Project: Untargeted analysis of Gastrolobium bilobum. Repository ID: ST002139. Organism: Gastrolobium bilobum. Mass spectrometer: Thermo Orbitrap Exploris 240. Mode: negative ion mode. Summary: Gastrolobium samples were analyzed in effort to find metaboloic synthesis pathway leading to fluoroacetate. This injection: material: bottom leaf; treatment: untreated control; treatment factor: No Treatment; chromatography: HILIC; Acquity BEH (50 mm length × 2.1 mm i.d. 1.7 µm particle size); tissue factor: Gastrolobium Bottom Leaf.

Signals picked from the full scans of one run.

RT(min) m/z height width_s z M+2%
1.63 232.931 1.7e6 6 1 2
1.63 89.024 6.6e5 23 - -
1.63 162.982 1.7e6 21 - -
1.63 182.989 8.8e6 33 - -
1.63 273.075 1.4e6 1 1 28
1.63 187.861 3.3e6 1 - -
1.63 189.858 2.3e6 1 - -
1.63 169.834 9.7e5 1 - -
1.63 283.103 6.7e5 1 1 -
1.64 61.988 1.9e6 1 - -
1.64 167.837 7.5e5 1 - -
1.64 170.871 6.7e5 1 - -
1.64 297.869 2.5e6 2 - -
1.64 261.892 2.0e6 1 - -
1.64 265.851 8.6e5 1 - -
1.64 267.848 6.3e5 1 - -
1.64 299.866 2.3e6 3 1 36
1.64 263.889 1.3e6 2 - -
1.64 91.004 5.4e7 4 - -
1.64 215.869 1.1e6 1 - -
1.64 217.866 9.3e5 1 - -
1.64 197.798 8.9e5 0 - -
1.64 93.008 6.4e5 8 - -
1.65 209.834 3.4e6 1 - -
1.65 441.681 1.8e6 1 - -
1.65 179.841 1.7e6 1 - -
1.65 439.684 1.6e6 1 - -
1.65 181.837 1.6e6 1 - -
1.65 443.679 1.0e6 1 - -
1.65 163.847 8.1e5 1 - -
1.65 161.850 7.7e5 1 - -
1.65 203.844 6.4e5 1 - -
1.65 183.835 6.3e5 1 - -
1.65 205.840 1.3e7 1 - -
1.65 207.837 1.2e7 1 - -
1.65 198.077 7.8e5 1 - -
1.65 92.928 7.1e5 1 - -
1.65 199.814 1.1e6 2 - -
1.66 195.811 2.2e8 2 1 1
1.66 175.840 7.4e5 1 - -
1.66 199.793 8.0e5 2 - -
1.66 172.842 5.7e6 1 - -
1.66 253.827 4.5e6 2 - -
1.66 176.837 2.0e6 1 - -
1.66 283.817 1.0e6 1 - -
1.66 173.843 9.5e5 1 - -
1.66 255.822 7.2e7 2 - -
1.66 257.819 7.1e7 2 - -
1.66 160.842 2.3e7 3 1 100
1.66 164.836 7.7e6 3 - -
1.66 153.869 6.5e6 1 - -
1.66 155.866 4.7e6 1 - -
1.66 80.975 4.2e6 1 - -
1.66 200.805 3.3e6 2 1 -
1.66 261.813 3.1e6 2 - -
1.66 166.833 9.8e5 1 - -
1.66 234.851 9.7e5 1 - -
1.66 157.863 8.4e5 1 - -
1.66 154.869 7.4e5 1 - -
1.66 156.866 6.5e5 1 - -
1.67 259.816 2.6e7 2 - -
1.67 258.819 5.2e6 2 1 33
1.67 256.822 5.0e6 2 - -
1.67 219.845 3.0e6 2 - -
1.67 221.843 1.7e6 2 - -
1.67 158.847 1.5e6 2 - -
1.67 232.854 1.1e6 1 - -
1.67 134.895 8.1e5 2 - -
1.67 285.814 7.2e5 2 - -
1.67 193.816 1.3e7 2 - -
1.67 174.840 6.5e6 1 - -
1.67 82.972 1.5e6 1 - -
1.67 197.808 2.8e8 2 1 48
1.67 201.802 3.0e7 2 1 9
1.67 202.079 9.6e6 2 1 -
1.67 108.902 8.3e5 1 - -
1.68 132.868 1.4e6 1 - -
1.68 134.865 9.1e5 1 - -
1.68 92.007 1.4e6 3 - -
1.70 128.960 2.7e7 1 1 8
1.70 296.882 2.2e6 1 1 21
1.70 380.844 1.1e6 2 1 30
1.70 212.921 1.1e6 1 - -
1.71 91.004 4.7e7 1 - -
1.72 91.004 4.7e7 1 - -
1.72 112.986 4.6e6 1 - -
1.72 378.204 1.7e6 1 1 3
1.73 132.868 2.0e6 1 - -
1.73 61.988 7.1e5 1 - -
1.73 204.030 8.7e5 1 1 -
1.74 61.988 1.2e6 1 - -
1.74 233.078 1.2e6 1 1 -
1.74 91.004 4.9e7 1 - -
1.74 269.055 1.4e6 1 1 34
1.74 216.088 1.1e6 1 1 -
1.75 187.038 1.1e6 1 1 30
1.75 197.067 1.0e6 1 1 -
1.75 89.024 6.7e5 2 - -
1.75 61.988 1.3e6 1 - -
1.75 132.868 2.7e6 2 - -
